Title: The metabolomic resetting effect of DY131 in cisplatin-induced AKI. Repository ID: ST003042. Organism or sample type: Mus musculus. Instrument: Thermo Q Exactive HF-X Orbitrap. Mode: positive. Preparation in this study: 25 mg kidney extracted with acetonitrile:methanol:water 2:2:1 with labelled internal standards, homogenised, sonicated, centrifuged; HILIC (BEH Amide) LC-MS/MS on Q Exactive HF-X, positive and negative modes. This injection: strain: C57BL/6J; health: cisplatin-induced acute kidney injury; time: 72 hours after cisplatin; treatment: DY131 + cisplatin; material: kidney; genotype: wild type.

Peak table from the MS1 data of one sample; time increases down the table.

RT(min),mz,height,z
6.65,212.2,2.7e4,-
6.66,360.2,3.7e5,1
6.66,247.1,2.8e5,-
6.66,262.1,1.8e5,-
6.66,155.0,1.6e5,-
6.66,177.0,1.3e5,-
6.66,365.1,5.2e4,-
6.66,446.1,4.1e4,-
6.68,302.2,2.1e5,-
6.68,213.1,1.6e5,-
6.68,137.1,1.0e5,-
6.68,126.1,8.3e4,-
6.68,311.1,5.4e4,-
6.68,252.2,4.3e4,-
6.68,239.1,3.6e4,-
6.69,237.2,5.6e4,-
6.69,200.1,4.2e4,-
6.71,222.1,2.4e5,-
6.71,165.1,2.4e5,-
6.71,307.0,1.1e5,-
6.71,325.1,1.1e5,-
6.71,153.1,9.5e4,-
6.72,190.1,2.8e5,-
6.72,186.1,2.2e5,-
6.72,173.0,9.2e4,-
6.77,166.0,3.0e5,-
6.77,94.1,7.2e4,-
6.79,86.1,3.0e5,-
6.79,99.0,3.0e5,-
6.79,140.0,2.4e5,-
6.79,240.1,1.6e5,-
6.80,483.2,3.4e5,-
6.80,362.1,3.4e5,-
6.82,221.0,4.2e5,-
6.82,233.1,2.7e5,-
6.82,217.1,1.9e5,-
6.85,385.1,3.4e5,-
6.85,212.1,2.2e5,-
6.85,305.0,1.1e5,-
6.85,314.2,8.5e4,-
6.85,320.1,7.2e4,-
6.85,372.1,5.9e4,-
6.86,365.1,3.8e5,-
6.86,307.0,2.4e5,-
6.86,155.0,2.0e5,-
6.86,91.1,1.8e5,-
6.86,325.1,1.8e5,-
6.86,88.0,1.7e5,-
6.86,351.2,4.1e4,-
6.88,270.1,3.9e5,-
6.88,129.1,1.1e5,-
6.88,231.1,1.1e5,-
6.88,318.2,6.9e4,-
6.89,275.1,3.2e5,-
6.89,269.0,1.7e5,-
6.89,251.1,8.7e4,-
6.89,235.1,6.7e4,-
6.89,140.1,6.2e4,-
6.91,254.0,3.0e5,-
6.91,99.0,2.9e5,-
6.91,173.0,1.8e5,-
6.91,361.2,1.7e5,-
6.91,233.1,1.7e5,-
6.91,470.1,1.7e5,-
6.91,164.1,1.5e5,-
6.91,140.0,1.5e5,-
6.91,113.1,1.2e5,-
6.91,453.1,1.1e5,-
6.91,168.1,4.4e4,-
6.91,143.1,3.7e4,-
6.92,208.2,2.8e5,-
6.92,116.1,2.1e5,-
6.92,172.1,1.7e5,-
6.92,90.1,1.6e5,-
6.92,234.1,1.6e5,-
6.92,201.0,1.5e5,-
6.92,230.1,5.6e4,-
6.92,357.2,4.6e4,-
6.94,225.2,1.7e5,-
6.94,308.1,1.7e5,-
6.94,364.1,1.3e5,-
6.94,95.1,8.4e4,-
6.94,139.1,5.6e4,-
6.95,348.1,3.4e5,-
6.97,214.0,1.5e5,-
6.97,317.1,8.0e4,-
6.97,354.2,7.7e4,-
6.97,107.1,6.2e4,-
6.98,192.0,2.5e5,-
6.98,189.1,2.5e5,-
6.98,333.1,2.2e5,-
6.98,89.1,1.3e5,-
6.98,203.1,1.2e5,-
6.98,209.2,6.9e4,-
6.98,310.2,5.4e4,-
6.98,71.3,3.6e4,-
7.00,808.1,2.2e5,-
7.00,109.1,1.6e5,-
7.00,256.1,1.6e5,-
7.00,74.1,5.4e4,-
7.01,365.1,1.9e5,-
7.01,286.1,1.4e5,-
7.03,378.2,2.1e5,-
7.03,381.1,1.3e5,-
7.03,405.2,9.2e4,-
7.03,410.1,6.6e4,-
7.03,357.2,6.2e4,-
7.03,199.1,3.3e4,-
7.04,141.1,1.6e5,-
7.04,244.1,1.5e5,-
7.04,388.2,1.4e5,-
7.04,194.1,7.9e4,-
7.04,80.0,5.1e4,-
7.04,211.1,4.8e4,-
7.06,473.2,1.3e5,-
7.06,212.2,3.1e4,-
7.07,233.1,2.8e5,1
7.07,202.1,2.1e5,-
7.07,343.2,1.3e5,-
7.07,166.1,3.7e4,-
7.09,615.3,1.5e5,1
7.09,288.3,9.2e4,-
7.09,358.1,5.8e4,-
7.09,167.1,3.1e4,-
7.09,151.1,1.9e4,-
7.11,302.1,2.1e5,-
7.11,439.1,1.0e5,-
7.11,427.1,9.4e4,-
7.11,93.1,8.5e4,-
7.11,324.1,4.7e4,-
7.11,231.1,4.1e4,-
7.11,327.0,3.0e4,-
7.11,325.1,2.4e4,-
7.12,88.0,2.8e5,-
7.12,303.1,2.2e5,-
7.12,286.1,1.4e5,-
7.12,95.1,1.2e5,-
7.12,269.1,1.0e5,-
7.12,441.2,5.1e4,-
7.12,305.0,4.6e4,-
7.14,260.2,3.9e5,-
7.14,190.1,1.0e5,-
7.14,401.2,4.6e4,-
7.14,340.1,2.8e4,-
7.15,264.1,2.6e5,-
7.15,184.1,2.0e5,-
7.15,361.2,1.6e5,-
7.15,263.1,1.2e5,-
7.15,275.1,5.6e4,-
7.15,347.2,5.5e4,-
7.15,272.0,3.0e4,-
7.15,329.1,1.9e4,-
7.15,198.1,1.8e4,-
7.17,208.2,2.7e5,-
7.17,256.1,2.4e5,-
7.17,457.1,9.8e4,-
7.17,152.1,7.1e4,-
7.17,212.2,4.8e4,-
7.17,359.1,4.5e4,-
7.17,181.2,2.8e4,-
7.17,82.1,2.3e4,-
7.18,229.1,4.2e5,-
7.18,299.1,3.8e5,1
7.18,98.1,3.6e5,-
7.18,172.1,2.2e5,1
7.18,205.1,2.2e5,-
7.18,304.1,9.5e4,-
7.18,185.1,7.4e4,-
7.18,340.2,3.9e4,-
7.20,284.2,1.0e5,-
7.20,310.2,6.9e4,-
7.20,236.1,5.8e4,-
7.20,341.2,2.9e4,-
7.20,536.2,2.2e4,-
7.20,191.1,2.2e4,-
7.20,326.2,2.1e4,-
7.20,197.1,1.6e4,-
7.21,492.0,6.5e4,-
7.21,115.1,3.6e4,-
7.21,189.1,3.6e4,-
7.21,273.0,2.6e4,-
7.21,375.1,2.1e4,-
7.23,97.1,1.7e5,-
7.23,354.2,4.1e4,-
7.23,209.2,3.6e4,-
7.23,381.2,2.3e4,-
7.26,200.0,3.4e5,-
7.26,108.1,7.9e4,-
7.26,191.1,7.7e4,-
7.26,839.1,6.1e4,-
7.26,338.1,3.0e4,-
7.26,408.1,2.8e4,-
7.26,270.1,2.4e4,-
7.28,285.1,2.1e5,-
7.28,310.2,8.4e4,-
7.28,428.0,8.2e4,-
7.28,256.3,6.5e4,-
7.28,316.1,4.5e4,-
7.28,314.1,3.9e4,-
7.28,207.2,2.7e4,-
7.28,430.2,1.6e4,-
7.29,286.1,2.7e5,-
7.29,344.1,1.8e5,1
7.29,164.1,1.2e5,-
7.29,298.1,1.1e5,-
7.29,388.2,9.2e4,-
7.29,235.1,5.6e4,-
7.29,139.1,5.2e4,-
7.29,389.2,4.2e4,-
7.29,236.1,3.9e4,-
7.29,218.1,3.1e4,-
7.29,411.2,2.7e4,-
7.29,367.2,2.1e4,-
7.31,459.2,5.0e4,-
7.31,402.2,4.3e4,-
7.31,117.1,3.4e4,-
7.32,319.1,2.1e5,-
7.32,317.2,5.5e4,-
7.32,332.1,5.2e4,-
7.32,328.2,2.5e4,-
7.32,300.2,2.3e4,-
7.32,234.1,1.7e4,-
7.34,276.1,3.0e5,-
7.34,248.1,1.1e5,-
7.34,331.1,8.4e4,-
7.34,236.1,4.3e4,-
7.34,155.1,4.1e4,-
7.34,150.1,2.4e4,-
7.35,227.1,3.9e5,-
7.35,309.1,1.3e5,-
7.35,373.1,7.2e4,-
7.35,186.1,5.7e4,-
7.35,215.0,4.5e4,-
7.35,374.2,3.8e4,-
7.35,210.0,2.6e4,-
7.35,193.0,1.9e4,-
7.37,302.2,5.9e4,-
7.37,363.1,5.3e4,-
7.37,412.1,5.1e4,-
7.37,221.1,4.7e4,-
7.39,142.0,4.2e5,-
7.39,347.2,4.1e5,-
7.39,207.1,1.2e5,-
7.39,159.1,9.4e4,-
7.39,395.1,5.9e4,-
7.39,552.2,2.6e4,-
7.39,482.2,2.3e4,-
7.40,276.1,2.2e5,-
7.40,575.1,7.4e4,-
7.40,287.1,3.9e4,-
7.40,291.2,3.9e4,-
7.40,295.1,3.3e4,-
7.40,179.1,2.0e4,-
7.42,225.2,1.2e5,-
7.42,582.1,1.1e5,-
7.42,361.2,9.8e4,-
7.42,365.2,8.1e4,-
7.42,191.1,7.0e4,-
7.43,275.1,4.0e5,-
7.43,182.1,2.9e5,1
7.43,810.1,8.1e4,1
7.43,113.0,8.0e4,-
7.43,271.1,3.8e4,-
7.43,470.2,3.6e4,-
7.43,238.2,2.6e4,-
7.45,289.2,3.7e4,-
7.46,285.1,2.7e5,-
7.46,389.2,2.1e5,-
7.46,500.1,9.7e4,1
7.46,289.2,8.3e4,-
7.46,327.1,4.0e4,-
7.46,238.2,3.0e4,-
7.46,267.1,2.7e4,-
7.48,310.2,3.9e5,1
7.48,360.1,8.5e4,-
7.48,397.2,4.3e4,-
7.48,244.1,4.1e4,-
7.48,530.1,3.9e4,-
7.48,198.1,2.3e4,-
7.48,305.1,1.9e4,-
7.50,143.1,2.5e5,-
7.50,370.0,2.2e5,-
7.50,255.1,1.6e5,-
7.50,412.1,1.5e5,-
7.50,264.0,1.3e5,1
7.50,225.2,1.2e5,-
7.50,302.2,4.9e4,-
7.50,392.0,4.0e4,-
7.50,380.1,3.8e4,-
7.50,485.1,3.7e4,-
7.50,695.1,3.4e4,-
7.50,467.0,3.0e4,-
7.50,203.1,2.9e4,-
7.50,287.1,2.5e4,-
7.51,351.2,3.8e5,1
7.51,426.0,2.3e5,-
7.51,282.1,1.8e5,-
7.51,468.1,1.3e5,-
7.51,223.1,5.6e4,-
7.51,317.2,5.2e4,-
7.51,209.2,4.3e4,-
7.51,269.1,4.1e4,-
7.53,298.1,1.0e5,-
7.53,140.1,6.0e4,-
7.53,161.0,3.8e4,-
7.53,419.3,2.9e4,-
7.53,309.2,1.8e4,-
7.53,294.2,1.7e4,-
7.53,384.1,1.6e4,-
7.54,263.0,1.9e5,-
7.54,191.1,9.7e4,-
7.54,178.0,5.4e4,-
7.54,234.1,4.3e4,-
7.54,318.1,3.4e4,-
7.56,288.3,2.1e5,-
7.56,214.0,1.1e5,-
7.56,251.0,9.4e4,-
7.56,367.0,6.6e4,-
7.56,256.3,6.6e4,-
7.56,328.1,5.4e4,-
7.56,279.0,2.6e4,-
7.56,117.1,2.5e4,-
7.56,438.2,1.8e4,-
7.57,262.1,4.2e5,-
7.57,195.0,3.9e5,-
7.57,96.0,3.7e5,-
7.57,126.1,2.4e5,-
7.57,168.1,2.1e5,-
7.57,257.0,1.4e5,-
7.57,190.0,1.4e5,-
7.57,630.1,1.2e5,-
7.57,98.1,1.2e5,-
7.57,405.0,1.1e5,-
7.57,587.8,9.4e4,-
7.57,427.0,8.3e4,-
7.57,848.1,7.6e4,-
7.57,625.1,6.7e4,-
7.57,429.0,4.4e4,-
7.57,306.1,4.2e4,-
7.57,391.0,3.5e4,-
7.57,211.0,3.0e4,-
7.57,197.1,2.5e4,-
7.59,351.2,1.2e5,-
7.59,587.3,1.2e5,-
7.59,546.2,5.2e4,-
7.59,353.1,4.5e4,-
7.59,498.1,4.4e4,-
7.59,408.2,2.3e4,-
7.59,151.1,2.2e4,-
7.60,261.1,4.0e5,-
7.60,310.1,6.1e4,-
7.60,336.1,2.9e4,-
7.60,293.0,1.9e4,-
7.62,361.1,1.8e5,-
7.62,266.0,1.2e5,-
7.62,364.1,9.4e4,-
7.62,382.1,3.1e4,-
7.64,234.1,7.2e4,-
7.64,217.0,3.3e4,-
7.64,409.2,2.8e4,-
7.64,328.2,2.4e4,-
7.64,211.1,1.9e4,-
7.64,220.1,1.4e4,-
7.64,395.2,1.3e4,-
7.65,182.1,2.5e5,-
7.65,335.1,1.6e5,-
7.65,196.0,5.8e4,-
7.65,292.1,5.8e4,-
7.65,219.1,3.4e4,-
7.65,338.1,2.3e4,-
7.65,232.1,1.9e4,-
7.65,188.9,1.1e4,-
7.67,200.1,6.4e4,-
7.67,253.0,6.2e4,-
7.67,201.0,1.8e4,-
7.67,231.0,1.6e4,-
7.67,176.1,1.1e4,-
7.68,375.1,8.0e4,-
7.68,369.0,7.8e4,-
7.68,287.1,7.5e4,-
7.68,233.1,5.6e4,-
7.68,842.1,3.2e4,-
7.70,246.1,3.1e5,-
7.70,208.2,2.6e5,-
7.70,325.0,2.3e5,-
7.70,234.1,7.3e4,-
7.70,215.1,1.7e4,-
7.71,302.1,2.3e5,-
7.71,284.1,2.1e5,-
7.71,319.1,1.8e5,-
7.71,268.1,5.8e4,-
7.73,341.0,1.7e5,-
7.73,265.0,1.5e5,-
7.73,420.2,1.4e5,-
7.73,282.1,1.2e5,-
7.73,568.2,7.4e4,-
7.73,290.1,4.6e4,-
7.73,546.2,4.3e4,-
7.73,308.1,2.8e4,-
7.73,81.0,2.5e4,-
